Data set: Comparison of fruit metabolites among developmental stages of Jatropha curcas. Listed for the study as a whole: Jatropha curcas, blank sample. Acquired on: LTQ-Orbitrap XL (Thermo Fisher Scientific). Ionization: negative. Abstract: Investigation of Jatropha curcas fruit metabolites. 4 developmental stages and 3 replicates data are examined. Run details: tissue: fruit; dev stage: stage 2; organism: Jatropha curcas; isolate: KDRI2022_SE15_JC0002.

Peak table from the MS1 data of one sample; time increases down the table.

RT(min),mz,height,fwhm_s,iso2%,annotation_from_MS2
20.90,667.061,1.2e6,11,66,
20.90,327.050,1.1e6,11,-,
20.93,661.067,2.8e6,12,6,
20.96,439.181,8.3e6,9,2,
20.96,393.176,1.2e6,9,-,
21.02,831.088,1.5e6,9,11,
21.08,474.025,5.6e6,34,-,
21.08,465.019,3.3e6,32,-,
21.11,483.030,7.1e6,34,-,
21.11,967.569,2.2e6,23,3,
21.17,509.223,2.3e6,9,-,
21.20,787.098,2.1e7,10,8,
21.20,393.046,1.1e6,18,-,
21.29,958.062,1.2e6,28,-,
21.32,967.067,3.8e7,36,13,
21.32,1433.094,1.1e6,25,-,
21.35,949.056,1.9e7,34,9,
21.35,931.046,3.7e6,32,14,
21.38,179.056,4.0e6,14,-,
21.43,489.102,7.2e6,9,2,
21.43,535.108,2.5e6,11,3,
21.53,1165.084,7.8e6,13,16,
21.53,582.038,2.1e6,15,-,
21.62,476.040,1.9e6,9,-,
21.71,839.335,3.5e6,7,8,
21.74,179.056,4.9e6,20,-,
21.74,161.045,2.2e6,224,-,
21.74,755.144,1.8e6,13,9,
21.86,593.149,9.3e6,8,4,
21.91,587.139,1.3e7,8,5,
21.91,567.207,1.4e6,8,7,
21.93,863.202,5.7e6,8,9,
21.93,780.206,1.4e6,11,8,
21.96,901.156,1.4e6,7,-,
21.98,469.051,2.0e7,10,-,
21.98,939.108,1.8e7,9,10,
21.98,685.103,4.6e6,7,-,
21.98,939.611,1.5e6,7,-,
21.98,1155.160,1.1e6,7,-,
22.01,169.014,1.4e6,12,-,
22.06,467.035,8.0e6,9,-,
22.06,179.056,4.2e6,9,-,
22.06,476.040,3.7e6,9,-,
22.06,509.223,1.6e6,9,-,
22.08,953.088,2.8e7,19,11,
22.08,935.077,1.4e6,15,-,
22.19,431.097,5.2e7,13,2,
22.19,863.202,7.6e6,8,9,
22.19,909.207,1.3e6,9,16,
22.41,179.056,4.7e6,9,-,
22.41,453.196,2.7e6,11,1,
22.47,939.109,1.9e6,12,16,
22.50,447.092,3.6e6,9,-,
22.50,493.097,2.0e6,9,2,
22.53,463.087,2.3e6,9,-,
22.53,288.998,1.3e6,12,-,
22.61,570.056,2.2e6,9,-,
22.70,441.196,1.1e6,9,-,
22.85,379.030,3.9e6,11,1,
22.88,567.170,2.3e6,9,3,
22.88,545.055,1.8e6,14,-,
22.94,321.097,5.1e6,9,-,
22.94,545.186,1.2e6,9,-,
22.97,1105.098,1.1e6,16,16,
23.05,300.998,1.6e7,17,1,
23.05,603.003,1.5e7,12,5,
23.14,179.056,5.5e6,40,-,
23.14,565.191,1.5e6,8,-,
23.17,433.113,9.9e6,13,2,
23.17,735.118,1.2e6,12,9,
23.17,518.216,1.1e6,17,5,
23.19,449.108,7.0e6,8,1,
23.19,495.113,5.4e6,8,3,
23.19,623.160,2.5e6,8,5,
23.19,577.154,1.3e6,8,5,
23.19,751.113,1.2e6,10,9,
23.19,879.160,1.1e6,8,11,
23.25,475.217,2.2e6,8,3,
23.33,545.128,1.5e6,10,3,
23.36,983.098,1.2e6,16,14,
23.45,179.056,5.7e6,18,-,
23.77,179.056,5.4e6,16,-,
23.77,417.212,1.7e6,9,-,
23.83,183.029,1.1e6,9,-,
23.86,455.212,3.2e6,9,-,
23.95,183.029,1.1e6,7,-,
23.98,921.098,6.3e6,12,11,
24.04,415.102,2.6e6,9,-,
24.07,183.029,1.2e6,7,-,
24.10,179.056,5.9e6,14,-,
24.10,455.212,3.5e6,9,2,
24.22,335.040,6.9e6,14,1,
24.22,183.029,2.4e6,11,-,
24.27,979.067,3.5e6,11,14,
24.27,489.029,1.1e6,12,-,
24.33,405.175,2.2e6,9,-,
24.39,160.956,1.9e6,141,-,
24.51,179.056,6.3e6,44,-,
24.51,755.108,1.6e6,9,7,
24.69,263.019,6.7e6,12,1,
24.83,160.956,2.1e6,56,-,
24.83,493.227,1.4e6,12,3,
24.83,568.070,1.1e6,403,-,
24.86,220.959,3.5e6,207,-,
24.92,161.045,2.4e6,354,-,
25.19,697.139,1.6e6,11,9,
25.45,162.953,1.3e6,196,-,
25.48,475.217,1.8e6,9,-,
25.51,179.056,6.7e6,74,-,
25.75,415.102,2.3e6,9,-,
25.83,493.227,6.7e6,18,2,
25.89,551.102,3.9e6,11,3,
25.89,160.956,2.0e6,30,-,
26.16,493.227,4.0e6,16,-,
26.33,489.269,2.7e6,11,3,
26.36,179.056,6.3e6,18,-,
26.81,225.061,1.4e7,150,-,
26.84,218.962,5.8e6,621,-,C8H5Cl2O3-
26.84,394.107,1.2e6,405,-,
27.04,160.956,2.3e6,117,-,
27.10,348.101,6.3e6,879,-,
27.34,227.128,1.1e6,11,-,
27.36,225.061,1.2e7,35,-,
27.36,179.056,7.0e6,62,-,
27.84,179.056,6.3e6,11,-,
27.98,160.956,2.1e6,7,-,
28.22,179.056,6.2e6,12,-,
28.34,160.956,2.3e6,58,-,
28.34,162.953,1.5e6,180,-,
28.51,225.061,1.2e7,213,-,
28.51,207.051,2.1e6,174,-,
28.54,294.981,1.5e6,18,-,
28.57,179.056,6.6e6,48,-,
28.57,230.986,1.5e6,18,-,
28.60,161.045,2.0e6,16,-,
28.95,179.056,6.1e6,11,-,
28.98,285.040,1.9e6,12,-,
29.22,220.959,3.9e6,449,-,
29.51,459.222,1.7e6,11,-,
29.54,179.056,6.3e6,19,-,
29.63,160.956,2.3e6,104,-,
29.74,655.441,2.1e6,8,-,
29.77,179.056,6.3e6,8,-,
30.00,327.217,5.3e7,11,1,
30.00,655.441,1.6e7,8,7,
30.00,676.325,5.4e6,11,6,
30.00,363.193,2.5e6,11,24,
30.00,547.185,2.4e6,11,58,
30.02,761.459,1.3e6,13,15,
30.05,479.227,1.3e6,10,-,
30.28,179.056,5.9e6,19,-,
30.48,1259.269,1.1e6,33,-,
30.54,179.056,5.8e6,9,-,
30.71,978.408,4.0e6,10,12,
30.71,932.402,1.4e6,10,12,
30.80,160.956,2.1e6,9,-,
30.85,433.234,1.3e7,161,2,
30.97,479.227,3.9e6,10,2,
31.30,659.472,2.6e6,8,8,
31.30,763.474,2.1e6,13,9,
31.33,329.232,2.6e7,13,1,
31.33,678.341,1.8e6,13,8,
31.33,549.201,1.1e6,13,58,
31.33,365.209,1.1e6,11,23,
31.69,225.061,9.0e6,315,-,
31.72,179.056,5.8e6,80,-,
31.75,162.953,1.6e6,231,-,
31.78,207.059,1.7e6,540,-,
31.87,160.956,2.4e6,85,-,
32.30,179.056,5.4e6,38,-,
32.30,160.956,2.5e6,7,-,
32.59,251.092,2.4e6,10,-,
32.65,160.956,2.6e6,21,-,
32.71,325.201,1.8e6,11,2,
32.79,179.056,5.6e6,14,-,
32.88,162.953,1.7e6,44,-,
32.91,160.956,2.6e6,14,-,
33.12,179.056,5.2e6,21,-,
33.15,445.198,3.7e6,11,2,
33.20,179.056,5.1e6,16,-,
33.32,507.271,1.1e6,35,-,
33.41,179.056,4.9e6,21,-,
33.73,179.056,4.8e6,11,-,
33.94,160.956,2.8e6,55,-,
33.94,162.953,1.8e6,57,-,
33.97,341.232,3.0e6,11,-,
34.09,179.056,5.7e6,7,-,
34.09,875.323,1.1e6,415,-,
34.12,218.962,5.8e6,262,-,
34.38,327.217,2.6e6,12,-,
34.65,447.214,3.1e6,11,2,
34.77,179.056,5.3e6,26,-,
35.00,179.056,4.6e6,281,-,
35.18,160.956,2.9e6,37,-,
35.18,207.059,2.0e6,279,-,
35.23,220.959,3.9e6,208,-,
35.23,568.070,1.1e6,399,-,
35.44,433.234,9.0e6,75,2,
35.44,343.248,1.3e6,12,-,
35.49,160.956,3.0e6,17,-,
36.05,160.956,2.9e6,73,71,
36.19,697.210,1.3e6,335,-,
36.28,309.206,3.7e6,12,-,
36.40,307.191,1.1e6,11,-,
36.43,721.362,1.4e7,11,6,
36.43,1024.466,1.1e6,11,17,
36.67,449.229,2.6e6,12,1,
36.72,600.179,1.6e6,12,6,
36.72,287.047,1.3e6,12,29,
36.75,251.071,3.4e7,13,1,
36.75,503.148,6.9e6,10,4,
36.83,461.216,2.1e6,12,2,
36.95,1114.595,3.4e6,20,17,
36.97,987.452,2.9e6,18,13,
36.97,986.459,2.6e6,18,-,
37.00,765.486,6.2e7,15,9,
37.00,811.491,3.4e7,15,10,
37.03,721.460,6.3e6,15,6,
37.05,985.455,5.4e6,18,-,
37.05,721.442,1.1e6,8,-,
37.11,828.481,1.6e6,24,-,
37.14,801.463,6.1e6,27,23,
37.14,721.364,2.4e6,9,9,
37.26,160.956,2.9e6,23,-,
37.32,433.235,1.6e6,100,-,
37.40,309.206,1.4e7,14,1,
37.52,218.962,5.8e6,63,-,
37.52,348.101,5.2e6,544,-,
37.52,160.956,3.1e6,14,-,
37.52,162.953,1.9e6,28,-,
37.63,540.329,2.2e6,30,3,
37.66,220.959,3.6e6,213,-,
37.87,474.261,9.0e6,12,2,
37.98,461.216,1.9e6,12,4,
37.98,311.222,1.3e6,16,-,
38.04,411.237,2.2e6,11,-,
38.19,518.250,5.5e6,14,2,
38.31,162.953,2.2e6,60,-,
38.37,309.206,2.4e6,25,-,
38.43,207.059,2.1e6,81,-,
38.57,474.261,1.9e6,12,2,
38.60,723.378,2.0e6,11,9,
38.60,445.234,1.9e6,30,-,
38.69,593.271,8.1e6,14,5,
38.90,162.953,2.1e6,40,-,
38.90,207.059,2.0e6,37,-,
38.96,413.253,2.1e6,12,-,
39.05,875.323,1.1e6,544,-,
39.19,160.956,3.4e6,44,-,
39.22,218.962,5.3e6,83,-,
39.25,311.222,9.2e6,12,1,
39.25,463.232,1.3e6,12,-,
39.42,162.953,2.0e6,19,-,
39.54,309.206,1.3e7,12,1,
39.62,160.956,3.0e6,16,-,
39.80,207.059,2.1e6,134,-,
39.83,160.956,3.5e6,39,-,
39.86,162.953,2.2e6,65,-,
40.04,309.206,4.9e6,11,-,
40.16,908.543,1.3e7,13,10,
40.16,898.515,2.8e6,13,25,
40.16,862.538,1.6e6,13,11,
40.16,832.528,1.4e6,13,9,
40.16,1211.647,1.1e6,13,27,
40.28,311.222,1.4e6,11,-,
40.28,699.378,1.4e6,13,8,
40.49,476.276,7.9e6,12,2,
40.60,527.284,3.8e6,10,3,
40.63,562.313,5.4e6,14,4,
40.75,445.222,1.1e6,12,-,
40.80,559.310,3.1e6,10,5,
40.80,415.269,1.5e6,10,-,
40.89,483.271,1.9e7,34,2,
41.09,218.962,5.9e6,201,-,
41.09,220.959,3.6e6,453,-,
41.09,160.956,3.5e6,10,-,
41.14,311.222,8.7e6,12,1,C18H31O4-
41.20,520.266,4.1e6,15,3,
41.23,577.266,1.2e7,15,4,
41.34,476.277,2.1e6,12,3,
41.43,559.310,1.7e6,11,5,
41.57,291.196,3.9e6,12,2,
41.60,311.222,1.2e6,14,-,
41.63,160.956,3.3e6,31,-,
41.69,409.235,3.0e6,40,-,
41.75,160.956,3.5e6,21,-,
41.78,293.211,7.4e6,12,-,
41.84,162.953,2.2e6,21,-,
41.92,311.222,1.9e6,12,-,
42.04,293.211,8.2e6,12,1,
42.19,309.206,5.4e6,12,-,
42.19,291.196,2.0e6,18,-,
42.36,595.287,5.7e6,16,5,
42.42,485.274,3.9e6,11,4,
42.51,160.956,3.6e6,41,-,
42.63,225.061,2.7e6,78,-,
42.69,160.956,3.4e6,14,-,
42.92,162.953,2.0e6,7,-,
43.01,485.274,3.6e6,12,3,
43.04,529.300,2.9e6,12,4,
43.37,225.061,1.8e6,63,-,
43.60,160.956,3.7e6,57,-,
43.60,162.953,2.5e6,55,-,
43.84,697.210,1.5e6,540,-,
43.87,218.961,5.3e6,98,-,
43.87,295.227,4.8e6,16,1,
44.07,160.956,3.9e6,14,-,
44.16,452.276,1.9e6,16,-,
44.22,311.222,1.8e6,14,-,
44.45,409.235,1.3e7,50,1,
44.56,435.250,2.2e6,43,2,
44.56,483.271,1.7e6,36,2,
44.79,160.956,3.6e6,38,-,
45.06,160.956,3.2e6,19,-,
45.12,564.329,3.5e6,25,5,
45.26,160.956,3.3e6,12,-,
45.29,505.255,1.3e6,23,4,
45.59,265.147,1.9e6,16,4,
45.73,162.953,2.4e6,103,-,
46.03,160.956,3.9e6,28,-,C6H3Cl2O-
46.17,152.995,3.2e6,7,-,
46.31,431.219,4.4e7,31,2,
46.31,863.445,9.0e6,22,9,
46.31,152.995,4.2e6,22,-,
46.31,1295.672,1.2e6,20,30,
46.31,651.188,1.1e6,31,57,
46.34,780.328,2.7e6,41,3,
46.54,297.152,1.2e6,19,5,
46.86,162.953,2.5e6,81,-,
46.94,160.956,4.0e6,30,-,
47.33,160.956,3.7e6,7,-,
47.62,719.484,1.8e6,95,11,
47.62,749.531,1.7e6,95,-,
47.68,697.210,1.5e6,300,9,
47.74,160.956,3.8e6,34,-,
47.74,162.953,2.5e6,34,-,
48.18,431.219,9.0e6,37,-,
48.18,780.327,1.1e6,35,-,
48.68,160.956,3.8e6,40,-,
48.88,311.168,2.5e6,26,4,
49.03,555.282,6.1e6,21,4,
49.29,220.959,3.1e6,108,-,
49.35,160.956,3.9e6,11,-,
49.85,160.956,3.9e6,18,-,
49.85,311.168,2.9e6,21,4,
50.12,678.551,1.5e6,37,-,
50.12,679.544,1.3e6,41,-,
50.21,220.959,3.2e6,16,-,
50.27,160.956,4.8e6,20,-,
50.36,348.101,5.6e6,121,3,
50.36,207.059,2.4e6,251,4,
50.39,218.962,7.5e6,431,63,
50.39,160.956,5.9e6,18,66,
50.66,162.953,2.4e6,7,-,
50.87,160.956,4.0e6,20,-,
50.96,162.953,2.5e6,30,-,
51.32,311.168,2.4e6,31,5,
51.38,162.953,2.4e6,18,-,
51.83,160.956,3.9e6,65,-,
52.13,162.953,2.5e6,44,-,
52.16,1178.427,1.7e6,610,-,
52.59,863.536,1.1e6,355,9,
52.65,677.547,4.1e6,389,-,
52.65,990.680,3.8e6,376,19,
52.68,160.956,4.6e6,11,-,
52.68,162.953,2.9e6,78,-,
52.68,751.566,2.0e6,387,35,
52.68,861.540,1.8e6,342,-,
52.68,1064.698,1.5e6,349,27,
53.04,160.956,3.5e6,35,-,
53.77,162.953,2.5e6,49,-,
53.98,160.956,3.6e6,44,-,
54.44,160.956,3.8e6,38,-,
54.44,162.953,2.3e6,29,-,
54.99,160.956,3.6e6,18,-,
55.87,160.956,3.6e6,13,-,
56.62,160.956,3.6e6,29,-,
56.90,687.576,1.6e7,7,7,
56.90,761.595,1.0e7,7,9,
56.90,715.589,4.2e6,7,-,
